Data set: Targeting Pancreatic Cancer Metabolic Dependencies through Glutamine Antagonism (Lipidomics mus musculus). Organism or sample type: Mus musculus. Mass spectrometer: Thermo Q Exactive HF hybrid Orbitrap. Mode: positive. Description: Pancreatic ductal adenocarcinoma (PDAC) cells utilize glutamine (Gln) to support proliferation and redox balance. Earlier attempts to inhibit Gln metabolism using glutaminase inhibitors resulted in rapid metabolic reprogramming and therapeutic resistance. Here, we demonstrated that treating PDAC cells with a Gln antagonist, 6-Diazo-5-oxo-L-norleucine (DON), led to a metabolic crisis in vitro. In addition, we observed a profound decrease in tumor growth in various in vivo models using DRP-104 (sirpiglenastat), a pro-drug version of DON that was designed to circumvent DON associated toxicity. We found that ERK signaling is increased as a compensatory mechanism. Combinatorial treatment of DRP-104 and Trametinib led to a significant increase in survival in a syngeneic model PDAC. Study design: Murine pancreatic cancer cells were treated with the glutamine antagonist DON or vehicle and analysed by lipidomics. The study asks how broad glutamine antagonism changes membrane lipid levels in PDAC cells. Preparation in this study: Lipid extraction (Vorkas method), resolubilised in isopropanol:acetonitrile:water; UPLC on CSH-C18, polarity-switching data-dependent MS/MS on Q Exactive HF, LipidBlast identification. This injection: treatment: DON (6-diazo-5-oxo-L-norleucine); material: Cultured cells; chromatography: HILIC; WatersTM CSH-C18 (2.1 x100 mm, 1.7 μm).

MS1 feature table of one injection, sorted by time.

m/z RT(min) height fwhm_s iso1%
575.5395 15.70 1.7e4 7 -
593.9422 15.70 1.4e4 16 -
622.6134 15.72 1.4e5 10 -
1369.3830 15.72 9.3e4 5 105
1410.4090 15.72 9.0e4 5 109
644.5952 15.72 6.9e4 9 40
1368.3816 15.72 6.7e4 5 -
680.6665 15.72 5.4e4 13 48
624.6231 15.72 4.0e4 15 -
657.5430 15.72 3.3e4 8 -
668.6187 15.72 1.8e4 15 -
797.5786 15.72 1.4e4 21 -
651.6034 15.72 1.4e4 7 -
737.4842 15.72 1.3e4 15 -
408.1366 15.72 1.3e4 17 -
781.6675 15.72 1.3e4 8 -
740.6395 15.72 1.2e4 8 -
455.3116 15.72 1.2e4 13 -
666.6395 15.74 6.4e4 12 46
672.5928 15.74 6.1e4 5 63
902.3181 15.74 4.7e4 8 69
1130.2944 15.74 3.6e4 7 112
1172.3221 15.74 3.5e4 5 79
610.5770 15.74 3.0e4 10 -
713.6178 15.74 2.9e4 8 -
1171.3210 15.74 2.6e4 5 -
356.0690 15.74 2.4e4 32 -
357.0666 15.74 1.5e4 9 -
360.3621 15.74 1.2e4 12 -
541.3201 15.74 1.2e4 21 -
758.6059 15.76 1.7e5 7 43
593.5977 15.76 1.6e5 8 41
653.5481 15.76 1.3e5 8 39
670.6109 15.76 1.2e5 9 39
706.6819 15.76 9.0e4 11 41
689.6190 15.76 6.4e4 8 -
674.6085 15.76 6.0e4 5 -
679.5638 15.76 4.7e4 7 -
852.6871 15.76 3.8e4 8 -
780.5879 15.76 3.5e4 7 59
